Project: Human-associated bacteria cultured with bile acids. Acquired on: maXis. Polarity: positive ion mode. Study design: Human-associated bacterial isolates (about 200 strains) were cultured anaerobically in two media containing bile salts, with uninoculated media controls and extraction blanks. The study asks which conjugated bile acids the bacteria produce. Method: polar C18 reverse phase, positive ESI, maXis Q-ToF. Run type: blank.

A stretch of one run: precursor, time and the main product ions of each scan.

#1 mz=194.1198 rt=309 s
**<10%** 79.055,84.961,85.944,103.956,105.068,112.921,114.942,131.927,132.002,134.992,135.116,137.962,143.000,144.983,154.073,160.914,168.033,170.940
**10-50%** 107.051,194.122
**>50%** 135.044

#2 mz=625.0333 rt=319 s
**<10%** 477.990,558.017
**10-50%** 540.006,623.032
**>50%** 622.029

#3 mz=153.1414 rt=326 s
**<10%** 76.931,93.069,96.934,99.095,118.921,125.106,136.929,137.111,137.926,151.172
**>50%** 153.137

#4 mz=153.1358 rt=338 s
**<10%** 84.068,99.985,115.945,123.100,130.964
**10-50%** 96.081,110.975,137.958
**>50%** 153.138

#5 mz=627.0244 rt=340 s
**<10%** 99.987,117.962,139.969,179.070,250.969,287.941,288.934,289.937,316.817,331.937,334.963,340.883,349.945,352.969,355.965,379.968,412.397,416.956,442.846,453.014,462.971,472.930,475.970,478.008,478.771,497.991,501.989,541.958,547.799,575.739,625.025
**10-50%** 541.004,542.014,622.019,623.034
**>50%** 624.034

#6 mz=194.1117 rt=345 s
**<10%** 78.045,98.061,106.078,108.051,108.998,127.936,129.972,136.049,152.933,154.985,169.139,170.922,180.907,181.135,188.925
**10-50%** 107.049,118.947
**>50%** 135.044

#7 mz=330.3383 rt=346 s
**<10%** 158.925,179.031,180.928,203.881,214.979,227.020,228.028,234.895,238.914,254.865,256.816,260.963,261.937,269.865,286.110,286.312,290.887
**10-50%** 86.062,106.085,186.828,220.920,247.081,276.110,312.325
**>50%** 330.341

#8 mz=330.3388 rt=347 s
**<10%** 121.027,176.897,188.915,190.869,193.093,205.866,229.055,231.034,234.901,242.907,244.941,246.992,249.914,256.929,258.861,310.321,323.180,328.787
**10-50%** 76.929,80.946,86.097,88.076,106.088,115.005,124.966,150.898,184.099,202.910,206.826,236.878,285.002,298.911,312.325,328.301
**>50%** 330.341

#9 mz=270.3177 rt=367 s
**<10%** 84.960,100.080,106.036,114.127,116.055,117.935,120.979,144.927,171.034,174.900,184.896,187.235,188.235,190.122,190.994,210.187,213.134,229.131,229.155,230.138,230.250,232.071,237.079,245.090,247.055,254.255,255.312,267.111,268.104
**10-50%** 142.944,152.033,186.224,212.880,236.880
**>50%** 270.318

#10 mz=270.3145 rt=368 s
**<10%** 81.070,100.938,102.124,107.059,116.007,137.102,168.868,168.995,178.890,187.032,191.058,197.908,202.960,206.900,208.933,214.107,229.049,236.969,240.104,242.244,253.896,263.097,263.895
**10-50%** 184.206,186.222
**>50%** 270.318

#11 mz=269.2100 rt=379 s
**10-50%** 102.950,120.995,138.973,144.984,151.118,161.094,175.891,207.887,255.097
**>50%** 109.101,111.112,123.084,174.901,186.222,229.079,261.094,263.103

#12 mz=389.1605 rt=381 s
**<10%** 95.086,119.046,133.971,144.084,153.002,165.070,171.027,182.905,182.992,184.891,212.022,217.066,224.972,228.046,251.059,256.274,273.009,279.063,324.076,326.318,327.344,378.818
**10-50%** 91.055,131.010,211.024,230.038,248.044,249.048,271.048,287.053,288.063,305.071,306.069,323.075
**>50%** 229.035,247.046

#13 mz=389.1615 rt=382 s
**<10%** 105.069,133.934,133.977,200.928,212.028,213.024,246.887,250.969,260.972,269.045,270.058,288.026,289.045,311.080,326.081,331.190,346.201,348.865
**10-50%** 91.055,211.026,230.035,248.038,249.041,287.059,305.063,306.069,323.077,324.083
**>50%** 229.035,247.047

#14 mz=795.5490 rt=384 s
**<10%** 86.095,184.893,209.953,233.074,239.143,262.885,304.172,307.225,359.057,400.199,451.980,479.219,479.723,523.010,532.957,538.521,539.031,539.524,547.207,555.145,569.163,587.383,591.359,611.028,614.550,647.858,648.934,778.334
**10-50%** 117.959,184.079,315.198,583.067
**>50%** 795.546

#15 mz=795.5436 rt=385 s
**<10%** 143.960,157.013,160.978,252.275,309.127,344.988,388.856,427.162,436.189,444.736,476.856,514.989,522.807,529.033,536.859,539.413,589.095,606.307,616.482,620.968,668.868,680.237,683.043,716.010,736.254,739.433,743.939,770.126
**10-50%** 184.075,277.139,312.294,354.977,437.221,539.528,654.618
**>50%** 795.547

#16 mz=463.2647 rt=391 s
**<10%** 83.011,88.044,117.960,153.000,171.064,183.147,211.001,224.920,252.886,307.081,317.215,323.144,330.037,371.790,373.827,377.269,389.244,393.306,421.335,443.237,451.247
**10-50%** 179.108
**>50%** 463.271

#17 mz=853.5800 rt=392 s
**<10%** 169.050,267.122,286.996,288.004,310.827,310.853,319.186,325.030,325.274,341.187,364.996,373.280,376.812,384.746,387.673,396.875,463.046,469.865,477.103,601.675,602.616,612.575,689.120,691.253,719.188,724.425,788.680,799.266,821.881,832.998,838.344,851.652
**10-50%** 184.070,291.235,794.606
**>50%** 853.588

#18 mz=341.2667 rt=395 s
**<10%** 84.091,90.975,114.094,116.972,171.048,171.876,239.883,253.930,278.867,284.814,285.070,295.159,308.209,324.180,339.140
**>50%** 341.266

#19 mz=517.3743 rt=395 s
**<10%** 80.951,82.945,140.058,158.963,203.945,219.099,238.057,247.848,249.005,258.048,279.118,288.056,305.867,306.205,320.069,405.337,422.028,459.248,482.089,515.241,515.363
**>50%** 517.372

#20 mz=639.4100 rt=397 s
**<10%** 85.100,159.990,172.970,216.926,223.167,234.153,269.966,280.993,308.113,331.833,343.113,374.985,411.254,422.772,423.022,450.893,456.227,465.044,471.174,483.665,487.848,514.341,519.245,553.298,579.001,579.220,581.140,634.020
**10-50%** 184.889
**>50%** 639.408

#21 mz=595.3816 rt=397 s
**<10%** 98.920,121.032,132.012,132.960,162.911,174.951,184.890,213.058,222.118,245.078,272.866,286.710,286.872,287.163,305.172,323.253,346.785,352.830,369.148,372.223,401.992,411.378,429.005,432.389,451.960,463.097,495.998,503.238,509.279,517.514,530.019,542.249,592.443,593.355,593.419
**>50%** 595.382

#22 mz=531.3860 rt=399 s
**<10%** 87.959,118.088,147.047,156.061,158.963,184.892,194.151,202.078,213.044,235.901,262.855,268.882,277.215,284.258,284.825,291.217,302.066,303.038,304.860,305.155,336.269,349.251,364.995,372.922,375.778,377.240,384.171,397.811,411.245,428.991,447.161,471.212,514.468,515.348
**10-50%** 283.266
**>50%** 531.384

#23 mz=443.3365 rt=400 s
**<10%** 96.091,117.960,145.105,146.108,190.999,205.984,206.900,228.190,247.125,255.102,308.083,308.817,315.190,325.175,383.234,425.234,441.151,441.244,441.406
**10-50%** 80.948,86.096,184.890,252.037,279.203,365.208,441.321
**>50%** 443.331

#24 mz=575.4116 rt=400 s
**<10%** 90.976,218.056,262.850,303.230,372.961,490.003,573.382
**10-50%** 109.103,113.023,178.976,207.092,227.181,274.834,394.235,405.359,419.008,438.201,454.998,482.765
**>50%** 575.411

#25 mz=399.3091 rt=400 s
**<10%** 80.947,90.977,116.972,117.963,124.998,128.008,128.952,135.082,139.005,141.095,155.024,157.081,169.001,169.996,184.891,189.026,192.920,195.066,219.032,226.050,229.041,233.010,261.122,287.961,288.088,298.978,313.798,321.165,322.862,335.295,343.227,350.942,351.840,372.954,397.197
**>50%** 399.307

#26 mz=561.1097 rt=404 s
**<10%** 184.075,193.984,223.975,234.869,236.161,238.861,261.146,339.146,343.220,355.283,360.045,405.170,425.234,426.278,446.255,476.378,479.176,493.997,494.994,509.796,519.375,531.019,544.328,559.093
**10-50%** 207.096,559.382,559.510
**>50%** 561.113

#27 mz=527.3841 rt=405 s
**10-50%** 123.039,129.073,155.017,158.963,161.134,190.938,195.064,200.955,207.069,207.092,240.241,241.835,242.854,249.110,253.879,265.098,277.086,279.248,281.010,283.268,290.941,295.087,315.270,334.179,385.052,411.245,422.224,438.207,462.264,472.223,489.128,489.249,524.427,525.551
**>50%** 184.890,525.315

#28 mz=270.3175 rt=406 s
**<10%** 81.070,85.099,96.990,102.130,105.071,105.850,107.084,117.963,129.978,142.969,147.114,156.179,184.206,187.229,193.199,199.222,200.860,217.056,221.073,228.123,254.254
**10-50%** 186.222
**>50%** 270.316

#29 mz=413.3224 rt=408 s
**<10%** 150.133,227.094,327.146,338.791,339.806,371.158,376.291,411.330
**10-50%** 119.083,168.986,269.112,301.126,357.148
**>50%** 413.326

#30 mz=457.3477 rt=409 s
**<10%** 80.948,86.097,123.039,141.064,153.126,158.976,162.990,207.060,218.952,225.100,240.231,255.079,275.109,279.082,285.814,313.156,317.196,331.177,343.218,439.378,443.317,454.047,455.245
**10-50%** 128.953,173.079,212.206,236.162,264.998,451.186,454.324,455.343
**>50%** 457.350
